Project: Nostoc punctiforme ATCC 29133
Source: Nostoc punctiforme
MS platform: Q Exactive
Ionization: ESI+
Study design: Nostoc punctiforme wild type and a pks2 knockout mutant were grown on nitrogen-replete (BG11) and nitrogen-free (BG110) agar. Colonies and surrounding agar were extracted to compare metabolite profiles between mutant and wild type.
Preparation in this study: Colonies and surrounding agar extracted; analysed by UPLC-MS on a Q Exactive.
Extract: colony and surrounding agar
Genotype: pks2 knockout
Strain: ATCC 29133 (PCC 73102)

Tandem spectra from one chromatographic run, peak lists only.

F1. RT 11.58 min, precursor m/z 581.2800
# Mass|I
86.0968|5
92.0393|5
107.9666|4
282.9038|5
300.9132|3
421.8408|3
466.8216|19
475.2143|2
492.8191|4
581.2747|100

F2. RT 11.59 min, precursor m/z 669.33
# Mass|I
86.0968|22
92.0387|10
107.9668|8
112.9534|4
431.8500|5
524.7971|6
669.3230|100

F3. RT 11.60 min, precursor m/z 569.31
# Mass|I
107.9667|17
426.8350|3
454.8319|3
459.8011|3
460.8078|4
472.8313|2
483.8180|2
494.8196|14
506.8181|11
569.3129|100

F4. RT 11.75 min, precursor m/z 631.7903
# Mass|I
107.9670|27
308.1955|65
336.1906|15
362.8830|19
397.8852|9
491.2827|28
556.7871|16
560.2605|9
583.2570|16
631.7868|100

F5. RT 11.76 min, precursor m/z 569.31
# Mass|I
86.0968|3
107.9669|14
350.8878|3
438.8277|2
454.8259|8
476.8103|2
483.8148|2
494.8242|10
506.8195|4
569.3130|100

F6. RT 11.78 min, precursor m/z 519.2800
# Mass|I
107.9667|100
167.0547|17
249.9176|14
267.9275|70
285.9378|17
299.0595|34
350.8915|22
392.8574|20
404.8499|17
404.9659|21

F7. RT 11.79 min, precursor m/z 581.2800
# Mass|I
86.0967|4
107.9668|12
282.9026|4
350.8877|4
353.2647|5
466.8183|25
475.2132|4
484.8310|4
492.8093|4
581.2742|100

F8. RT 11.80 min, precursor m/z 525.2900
# Mass|I
90.9771|5
102.0914|10
107.9666|21
220.9333|11
288.9202|9
370.8777|4
379.8415|3
381.8547|3
392.8564|3
525.2861|100

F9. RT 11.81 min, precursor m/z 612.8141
# Mass|I
86.0968|34
107.9668|100
128.1064|47
136.0754|27
355.0693|32
356.0696|28
357.0650|43
446.8422|26
526.7871|11
566.7817|25

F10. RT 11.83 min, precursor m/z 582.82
# Mass|I
86.0967|8
107.9665|23
282.9047|9
300.9150|5
333.2102|5
362.8835|7
380.8912|5
421.8371|5
466.8190|27
581.2761|100

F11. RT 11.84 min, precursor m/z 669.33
# Mass|I
86.0965|12
90.9630|5
107.9673|9
120.0806|8
172.9426|5
231.7433|6
350.8892|7
353.3579|6
511.8091|10
669.3232|100

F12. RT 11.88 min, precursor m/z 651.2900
# Mass|I
92.0396|8
107.9668|3
325.2722|100
326.2748|20
350.8916|14
474.8270|4
507.8013|4
535.7934|14
541.7703|4
542.7925|4

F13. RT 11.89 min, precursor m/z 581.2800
# Mass|I
86.0970|4
107.9667|11
145.0603|3
282.9032|4
353.2655|10
354.2670|3
466.8190|17
467.8184|5
475.2131|4
581.2753|100

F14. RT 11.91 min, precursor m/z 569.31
# Mass|I
86.0966|3
107.9669|19
282.9034|3
454.8278|4
457.1184|3
483.8152|4
494.8217|15
501.8230|3
506.8186|10
569.3126|100

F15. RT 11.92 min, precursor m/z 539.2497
# Mass|I
107.9667|18
282.9032|23
294.1800|22
300.9130|12
386.1867|12
467.7176|22
477.2703|12
490.7207|15
491.2236|14
539.2482|100

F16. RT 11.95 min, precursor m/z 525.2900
# Mass|I
90.9772|5
102.0915|12
107.9669|18
220.9338|13
288.9196|20
305.9096|5
353.3019|4
392.8562|10
462.8167|4
525.2863|100

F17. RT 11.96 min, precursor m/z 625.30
# Mass|I
92.0462|9
107.9666|11
282.9033|3
350.8898|7
412.8623|3
430.8687|3
466.8202|3
474.8317|3
562.7719|3
625.2986|100

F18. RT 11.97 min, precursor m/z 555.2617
# Mass|I
107.9668|56
288.9201|34
350.8907|39
362.8844|81
380.8946|53
426.8295|30
444.8374|64
474.8312|28
492.8447|24
555.2611|100

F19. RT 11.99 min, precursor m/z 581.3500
# Mass|I
107.9669|11
282.9038|4
350.8923|4
353.2643|4
421.8416|4
451.6668|4
466.8211|19
475.2094|5
492.8144|5
581.3510|100

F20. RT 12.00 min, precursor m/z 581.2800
# Mass|I
86.0968|4
107.9668|11
213.0725|4
353.2660|11
421.8408|6
451.6653|10
466.8219|27
475.2121|13
484.8271|4
581.2737|100

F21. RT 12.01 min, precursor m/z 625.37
# Mass|I
78.0443|3
107.9670|8
147.9181|4
203.0885|4
457.7712|4
625.3754|100

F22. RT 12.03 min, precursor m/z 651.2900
# Mass|I
86.0965|8
92.0464|8
107.9668|19
113.0184|5
155.0096|17
173.8449|5
325.2725|100
326.2757|24
467.6881|4
626.0984|5

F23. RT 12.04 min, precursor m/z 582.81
# Mass|I
86.0968|8
92.0396|12
107.9664|20
282.9029|6
360.8812|7
362.8788|6
378.8916|15
466.8192|19
475.2096|16
581.2737|100

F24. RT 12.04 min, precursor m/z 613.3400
# Mass|I
90.9773|8
107.9665|93
288.9217|9
317.9049|10
356.0683|8
357.0662|10
380.8966|8
494.8145|8
515.2874|8
613.3372|100

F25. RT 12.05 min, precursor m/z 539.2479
# Mass|I
282.9031|11
294.1797|23
400.1850|19
467.7196|23
468.2211|12
477.2696|13
490.7215|23
491.2230|13
537.2501|21
539.2478|100

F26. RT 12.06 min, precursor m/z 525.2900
# Mass|I
102.0913|12
107.9668|23
157.0836|5
179.0475|10
219.1729|15
220.9332|11
288.9198|14
392.8581|9
483.1536|11
525.2856|100

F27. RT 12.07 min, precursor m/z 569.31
# Mass|I
107.9667|21
450.1990|2
464.8172|3
464.9366|3
476.8095|2
494.8165|15
495.8181|3
505.1423|2
506.8176|4
569.3125|100

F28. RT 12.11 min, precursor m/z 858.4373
# Mass|I
84.0811|100
150.0908|4
249.1233|21
261.1581|5
395.2261|6
417.2470|7
421.2067|25
568.2733|14
665.3622|17
667.3760|15

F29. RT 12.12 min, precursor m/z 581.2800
# Mass|I
107.9668|15
213.0721|5
353.2648|9
378.8920|6
421.8394|6
466.8204|20
467.8171|3
475.2108|17
492.8108|4
581.2748|100

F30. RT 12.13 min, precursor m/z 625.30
# Mass|I
92.0463|3
107.9667|11
282.9028|7
350.8910|7
367.8788|4
398.2600|3
412.8601|3
505.7891|4
551.7935|4
625.2998|100

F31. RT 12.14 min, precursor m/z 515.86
# Mass|I
107.9668|79
338.8986|38
356.9096|100
407.0630|29
428.8381|64
429.8390|22
446.8492|56
451.8535|23
469.0329|27
475.2114|27

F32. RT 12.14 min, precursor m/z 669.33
# Mass|I
86.0965|9
107.9662|7
120.0805|8
131.1329|6
200.7763|7
426.8299|6
433.5195|7
511.8115|10
513.8082|7
669.3249|100

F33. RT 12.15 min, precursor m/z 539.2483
# Mass|I
107.9668|38
282.9041|37
300.9141|20
429.1774|17
452.8216|19
457.1726|26
467.6663|58
468.1691|36
537.2492|100
539.2488|66

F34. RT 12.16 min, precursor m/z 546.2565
# Mass|I
107.9669|17
213.0727|11
308.1949|20
454.8276|27
474.7275|25
475.2222|10
491.2859|10
497.7280|18
498.2299|12
546.2554|100

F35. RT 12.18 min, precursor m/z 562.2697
# Mass|I
311.2564|18
402.2008|14
416.1981|15
471.8159|11
483.7323|11
538.2585|9
547.2625|17
553.2629|18
553.7626|14
562.2687|100

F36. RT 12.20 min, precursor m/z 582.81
# Mass|I
90.9765|5
107.9664|20
213.0712|5
360.8810|24
378.8929|28
466.8197|20
475.2098|19
513.2659|14
549.2638|6
581.2759|100

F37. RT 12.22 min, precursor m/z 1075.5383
# Mass|I
307.1365|5
325.1467|6
330.1773|11
358.1720|5
442.2040|9
488.2098|13
513.2662|100
514.2692|24
585.2618|54
586.2642|14

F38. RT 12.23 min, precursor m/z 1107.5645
# Mass|I
279.1413|8
307.1357|12
412.1470|5
442.2042|19
443.2052|4
501.2641|11
531.2770|58
532.2791|15
599.2776|100
600.2808|27

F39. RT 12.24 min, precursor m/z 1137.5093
# Mass|I
313.1172|13
335.0891|32
339.0960|13
414.0953|38
432.1059|43
503.2520|44
584.2022|20
601.2268|100
602.2302|28
627.2051|18

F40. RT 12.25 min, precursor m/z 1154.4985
# Mass|I
313.1162|12
335.0897|26
339.0978|10
414.0946|37
432.1054|37
503.2520|44
584.2023|20
601.2269|100
602.2289|27
627.2045|21

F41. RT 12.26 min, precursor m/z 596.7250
# Mass|I
107.9668|16
414.0956|12
458.6734|100
459.1746|54
459.6764|18
546.2574|18
546.7551|18
565.2286|54
565.7302|31
566.2330|12

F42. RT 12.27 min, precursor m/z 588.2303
# Mass|I
350.8905|14
414.0946|9
432.1058|11
458.6737|100
459.1747|51
459.6767|19
503.2519|12
565.2294|47
565.7307|28
566.2316|10

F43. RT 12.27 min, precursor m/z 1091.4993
# Mass|I
601.2269|34
602.2268|3
627.2078|21
628.2127|6
867.3943|3
878.3932|8
879.3945|3
942.9791|2
991.0818|2
1091.5042|100

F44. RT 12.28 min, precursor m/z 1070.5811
# Mass|I
546.2531|14
606.3449|11
829.4470|18
880.4501|23
881.4440|23
882.4349|11
898.4632|100
899.4667|52
1036.5287|12
1053.5593|14

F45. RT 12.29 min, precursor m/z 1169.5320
# Mass|I
491.2515|23
577.5229|6
591.3768|6
727.8465|6
829.5657|6
1093.5171|100
1094.5288|68
1123.5249|26
1124.5269|21
1163.4987|12

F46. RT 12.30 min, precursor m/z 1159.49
# Mass|I
716.3611|8
726.3420|9
900.3756|9
1008.4190|6
1075.5376|100
1076.5399|14
1094.5118|7
1095.4972|9
1113.4872|50
1114.4838|36

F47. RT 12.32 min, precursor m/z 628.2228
# Mass|I
432.1051|9
458.6736|100
459.1750|54
459.6765|25
503.2520|10
546.7627|7
565.2289|97
565.7309|61
566.2333|35
566.7346|11

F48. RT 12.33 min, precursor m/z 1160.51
# Mass|I
92.0467|11
436.0783|14
454.0900|14
487.2864|26
503.2500|11
513.2610|13
716.3584|9
726.3407|14
1075.5372|100
1076.5402|57

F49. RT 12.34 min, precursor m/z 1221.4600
# Mass|I
129.9014|5
204.0306|4
601.2239|22
761.2396|6
916.3403|100
917.3383|43
1091.5099|34
1115.7415|6
1129.4481|30
1130.4460|19

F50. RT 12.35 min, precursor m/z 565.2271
# Mass|I
308.1951|4
311.2582|7
471.8204|6
474.7275|6
475.2115|15
497.7301|10
546.2555|100
546.7573|24
554.2665|5
563.2710|20

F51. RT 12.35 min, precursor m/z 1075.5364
# Mass|I
513.2665|38
514.2699|8
585.2618|31
586.2646|8
1075.5391|100

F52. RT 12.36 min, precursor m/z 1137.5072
# Mass|I
503.2516|12
601.2268|100
602.2291|23
627.2057|50
628.2096|14
867.3856|5
878.3918|19
879.3973|9
1091.5028|39
1092.5059|21

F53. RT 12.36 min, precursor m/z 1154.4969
# Mass|I
503.2528|15
601.2268|100
602.2307|26
627.2061|57
628.2068|15
867.3795|5
878.3931|22
879.3928|10
1091.5029|47
1092.5032|31

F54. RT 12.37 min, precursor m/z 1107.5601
# Mass|I
86.0968|3
92.0469|13
165.0598|4
531.2741|36
532.2794|6
599.2767|100
600.2816|36
755.6094|3
1107.5640|90

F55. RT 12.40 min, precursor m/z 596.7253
# Mass|I
107.9666|27
414.0945|10
458.6731|100
459.1756|37
459.6756|20
503.2507|11
546.7590|10
565.2289|44
565.7302|28
566.2315|18

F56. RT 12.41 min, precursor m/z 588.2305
# Mass|I
107.9668|10
350.8913|29
414.0965|10
432.1052|10
458.6734|100
459.1754|50
459.6769|14
503.2507|16
565.2288|38
565.7302|26

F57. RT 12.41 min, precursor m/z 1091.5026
# Mass|I
503.2503|9
600.1947|6
601.2275|100
602.2309|23
627.2108|37
628.2106|8
879.3864|6
910.3160|6
937.4932|6
1091.5035|17

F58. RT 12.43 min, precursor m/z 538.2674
# Mass|I
107.9668|100
282.9033|96
299.0614|80
300.0605|46
300.9130|63
308.1941|63
367.8803|40
412.8606|46
421.8398|48
466.7376|44

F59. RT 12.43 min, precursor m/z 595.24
# Mass|I
91.0579|7
107.9669|84
220.9337|9
282.9050|11
288.9213|24
300.9114|8
305.9103|9
355.0685|9
458.6735|100
595.2409|25

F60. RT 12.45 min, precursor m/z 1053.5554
# Mass|I
267.1691|100
308.1954|48
336.1902|78
433.2417|61
448.2166|53
491.2842|95
863.4283|40
880.4522|48
881.4481|41
898.4653|41
